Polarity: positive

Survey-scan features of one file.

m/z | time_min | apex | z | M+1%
597.409 | 15.11 | 3.0e2 | 1 | 48
611.461 | 15.12 | 1.4e3 | 1 | 46
799.457 | 15.12 | 1.3e3 | 1 | 50
773.509 | 15.12 | 4.2e2 | 1 | 55
755.496 | 15.12 | 2.2e2 | - | -
863.549 | 15.12 | 2.1e2 | 1 | 72
794.513 | 15.13 | 1.1e3 | 1 | 49
975.557 | 15.13 | 8.0e2 | 1 | 57
792.478 | 15.13 | 2.9e2 | - | -
583.425 | 15.14 | 4.8e3 | 1 | 46
785.473 | 15.14 | 3.6e3 | 1 | 45
745.480 | 15.14 | 1.9e3 | 1 | 47
727.471 | 15.14 | 6.5e2 | 1 | 52
808.549 | 15.14 | 5.8e2 | 1 | 57
780.520 | 15.15 | 6.4e2 | 1 | 52
401.196 | 15.15 | 2.6e2 | 2 | 52
759.430 | 15.15 | 2.9e2 | - | -
613.451 | 15.15 | 2.3e2 | - | -
687.286 | 15.16 | 3.6e2 | 1 | 39
813.482 | 15.16 | 2.1e2 | - | -
815.482 | 15.17 | 3.3e2 | - | -
861.469 | 15.17 | 2.6e2 | - | -
852.565 | 15.17 | 2.2e2 | 1 | 53
829.501 | 15.18 | 1.4e3 | 1 | 52
845.490 | 15.18 | 1.1e3 | 1 | 51
840.541 | 15.18 | 6.8e2 | 1 | 52
774.503 | 15.18 | 2.1e2 | - | -
789.493 | 15.19 | 3.2e2 | - | -
624.279 | 15.20 | 5.1e2 | - | -
989.518 | 15.20 | 2.6e2 | 1 | 51
515.364 | 15.20 | 2.4e2 | - | -
669.284 | 15.21 | 2.0e3 | 1 | 44
609.446 | 15.21 | 1.0e3 | 1 | 41
883.494 | 15.21 | 2.5e2 | 1 | 71
668.279 | 15.21 | 2.5e2 | - | -
973.542 | 15.21 | 1.1e3 | 1 | 55
968.587 | 15.21 | 3.2e2 | 1 | 65
702.463 | 15.21 | 2.9e2 | 1 | 50
589.235 | 15.22 | 3.4e3 | 1 | 44
627.456 | 15.23 | 4.6e2 | 1 | 48
610.451 | 15.23 | 4.6e2 | - | -
515.352 | 15.24 | 2.4e2 | 1 | 38
861.535 | 15.25 | 6.0e2 | 1 | 61
789.470 | 15.25 | 4.6e2 | - | -
783.458 | 15.26 | 5.1e3 | 1 | 47
581.409 | 15.26 | 4.5e3 | 1 | 44
799.439 | 15.26 | 1.1e3 | 1 | 49
806.535 | 15.26 | 8.1e2 | 1 | 52
762.478 | 15.26 | 6.9e2 | 1 | 37
792.514 | 15.26 | 6.3e2 | 1 | 52
591.248 | 15.26 | 4.6e2 | - | -
601.429 | 15.26 | 3.5e2 | - | -
641.271 | 15.26 | 3.3e2 | 1 | 44
519.372 | 15.26 | 3.1e2 | - | -
761.476 | 15.26 | 1.5e3 | 1 | 47
501.350 | 15.26 | 9.9e2 | 1 | 35
645.397 | 15.26 | 3.5e2 | - | -
822.525 | 15.26 | 2.7e2 | 1 | 59
409.193 | 15.26 | 2.2e2 | 2 | 51
594.272 | 15.27 | 5.8e3 | 1 | 29
801.466 | 15.27 | 3.4e3 | 1 | 47
778.507 | 15.27 | 1.5e3 | 1 | 51
743.466 | 15.27 | 8.1e2 | 1 | 45
744.466 | 15.27 | 3.7e2 | - | -
657.263 | 15.27 | 2.6e2 | - | -
663.403 | 15.27 | 2.6e2 | 1 | 45
717.398 | 15.27 | 2.5e2 | 1 | 51
593.253 | 15.28 | 9.4e3 | - | -
796.513 | 15.28 | 3.2e3 | 1 | 50
592.261 | 15.28 | 1.6e3 | - | -
817.445 | 15.28 | 9.6e2 | 1 | 51
625.263 | 15.28 | 3.4e2 | - | -
593.850 | 15.28 | 2.7e2 | - | -
804.482 | 15.28 | 2.6e2 | - | -
770.462 | 15.28 | 2.5e2 | 1 | 67
757.411 | 15.29 | 3.1e2 | - | -
555.363 | 15.29 | 2.2e2 | - | -
791.417 | 15.30 | 2.5e2 | - | -
775.423 | 15.31 | 2.5e2 | 1 | 69
1000.614 | 15.34 | 2.9e2 | - | -
1005.567 | 15.36 | 4.0e2 | 1 | 67
821.464 | 15.37 | 2.7e2 | 2 | 69
585.437 | 15.37 | 2.2e2 | 1 | 27
810.529 | 15.37 | 6.5e3 | 1 | 49
599.423 | 15.37 | 2.3e3 | 1 | 44
831.461 | 15.37 | 1.7e3 | 1 | 52
893.567 | 15.37 | 5.3e2 | 1 | 67
813.528 | 15.37 | 3.4e2 | - | -
794.504 | 15.37 | 3.2e2 | - | -
631.449 | 15.37 | 2.8e2 | 1 | 42
469.272 | 15.37 | 2.8e2 | 1 | 31
307.222 | 15.37 | 2.7e2 | 1 | 27
815.481 | 15.38 | 9.2e3 | 1 | 48
838.560 | 15.38 | 1.2e3 | 1 | 54
613.440 | 15.38 | 1.1e3 | 1 | 39
789.438 | 15.38 | 6.7e2 | 1 | 52
744.438 | 15.38 | 3.3e2 | - | -
854.555 | 15.38 | 2.5e2 | 1 | 55
743.384 | 15.38 | 2.4e2 | - | -
381.258 | 15.38 | 2.2e2 | 1 | 26
799.478 | 15.39 | 6.3e2 | - | -
709.377 | 15.39 | 2.3e2 | 1 | 52
746.478 | 15.39 | 2.2e2 | - | -
823.465 | 15.40 | 3.2e2 | - | -
819.480 | 15.40 | 2.1e2 | - | -
822.505 | 15.41 | 3.8e2 | - | -
749.404 | 15.41 | 3.3e2 | 1 | 49
625.441 | 15.41 | 2.1e2 | 1 | 45
799.455 | 15.45 | 5.7e2 | 1 | 55
271.270 | 15.45 | 2.9e2 | 1 | 25
783.460 | 15.46 | 2.0e3 | - | -
778.506 | 15.46 | 6.2e2 | 1 | 47
806.526 | 15.46 | 3.3e2 | - | -
757.413 | 15.46 | 2.2e2 | 1 | 63
745.448 | 15.47 | 3.2e2 | 1 | 58
804.502 | 15.48 | 2.1e2 | - | -
803.484 | 15.49 | 4.0e2 | - | -
782.559 | 15.50 | 5.0e2 | - | -
589.477 | 15.53 | 3.4e2 | 1 | 44
773.508 | 15.53 | 6.1e2 | 1 | 47
768.548 | 15.54 | 3.9e2 | 1 | 53
768.554 | 15.55 | 3.8e2 | - | -
474.307 | 15.56 | 2.3e2 | 1 | 40
789.475 | 15.57 | 2.3e2 | 1 | 60
317.205 | 15.57 | 2.1e2 | 1 | 29
600.413 | 15.58 | 7.6e2 | 1 | 57
617.414 | 15.58 | 7.2e2 | 1 | 44
633.408 | 15.58 | 2.7e2 | 1 | 48
383.252 | 15.58 | 2.3e2 | 1 | 31
783.560 | 15.59 | 2.7e2 | - | -
831.475 | 15.59 | 3.1e2 | 1 | 62
822.528 | 15.60 | 3.4e2 | 1 | 61
796.539 | 15.60 | 2.2e2 | - | -
794.564 | 15.61 | 3.8e2 | 1 | 52
827.488 | 15.62 | 6.1e2 | 1 | 50
615.490 | 15.63 | 4.6e2 | 1 | 47
723.334 | 15.64 | 2.2e2 | - | -
801.477 | 15.65 | 3.4e2 | - | -
985.561 | 15.65 | 2.3e2 | 1 | 68
803.484 | 15.66 | 2.9e3 | 1 | 49
819.460 | 15.66 | 7.6e2 | 1 | 54
503.366 | 15.66 | 5.2e2 | 1 | 37
745.480 | 15.66 | 3.4e2 | 1 | 59
717.410 | 15.66 | 2.6e2 | 1 | 49
669.283 | 15.67 | 2.8e3 | 1 | 40
798.528 | 15.67 | 2.3e3 | 1 | 59
668.277 | 15.67 | 5.3e2 | - | -
826.558 | 15.67 | 3.4e2 | - | -
601.436 | 15.67 | 3.1e2 | - | -
735.384 | 15.67 | 2.4e2 | - | -
730.437 | 15.67 | 2.4e2 | 1 | 70
805.499 | 15.69 | 5.6e2 | 1 | 37
801.484 | 15.70 | 4.9e2 | 1 | 44
993.568 | 15.71 | 2.7e2 | 1 | 61
796.531 | 15.72 | 2.8e2 | - | -
637.259 | 15.74 | 2.4e3 | 1 | 42
585.445 | 15.76 | 8.2e2 | 1 | 47
787.489 | 15.76 | 7.6e2 | 1 | 49
811.495 | 15.76 | 3.9e2 | - | -
747.493 | 15.76 | 3.0e2 | 1 | 57
812.527 | 15.77 | 5.9e2 | - | -
806.519 | 15.77 | 2.3e2 | - | -
577.274 | 15.80 | 2.4e2 | 1 | 55
803.458 | 15.81 | 5.5e2 | 1 | 49
798.495 | 15.81 | 5.1e2 | 1 | 49
743.428 | 15.81 | 4.9e2 | 1 | 55
813.525 | 15.81 | 3.6e2 | - | -
752.447 | 15.81 | 2.3e2 | - | -
757.394 | 15.81 | 2.1e2 | - | -
758.459 | 15.82 | 3.6e2 | - | -
907.581 | 15.82 | 3.2e2 | 1 | 69
829.499 | 15.83 | 5.6e3 | 1 | 49
824.543 | 15.83 | 5.5e3 | 1 | 49
529.381 | 15.83 | 1.4e3 | 1 | 41
845.476 | 15.83 | 1.3e3 | 1 | 51
771.497 | 15.83 | 9.5e2 | 1 | 55
609.445 | 15.83 | 8.9e2 | 1 | 46
852.576 | 15.83 | 8.9e2 | 1 | 54
627.455 | 15.83 | 8.2e2 | 1 | 45
673.424 | 15.83 | 5.1e2 | 1 | 52
789.507 | 15.83 | 4.8e2 | 1 | 55
838.557 | 15.83 | 4.6e2 | 1 | 50
691.432 | 15.83 | 3.8e2 | 1 | 45
541.382 | 15.83 | 3.3e2 | 1 | 39
763.427 | 15.83 | 2.9e2 | - | -
649.389 | 15.83 | 2.8e2 | 1 | 54
759.434 | 15.83 | 2.6e2 | - | -
868.566 | 15.83 | 2.1e2 | - | -
753.478 | 15.84 | 2.9e2 | 1 | 62
850.559 | 15.85 | 2.5e2 | 1 | 53
827.497 | 15.86 | 8.0e2 | - | -
822.530 | 15.88 | 4.3e2 | 1 | 63
785.474 | 15.89 | 8.6e2 | 1 | 53
639.275 | 15.89 | 4.0e2 | 1 | 41
583.426 | 15.90 | 6.9e2 | 1 | 46
756.542 | 15.90 | 5.0e2 | 1 | 49
801.451 | 15.90 | 2.6e2 | 1 | 54
585.434 | 15.90 | 2.4e2 | - | -
804.488 | 15.90 | 2.3e2 | 1 | 80
780.520 | 15.91 | 3.5e2 | - | -
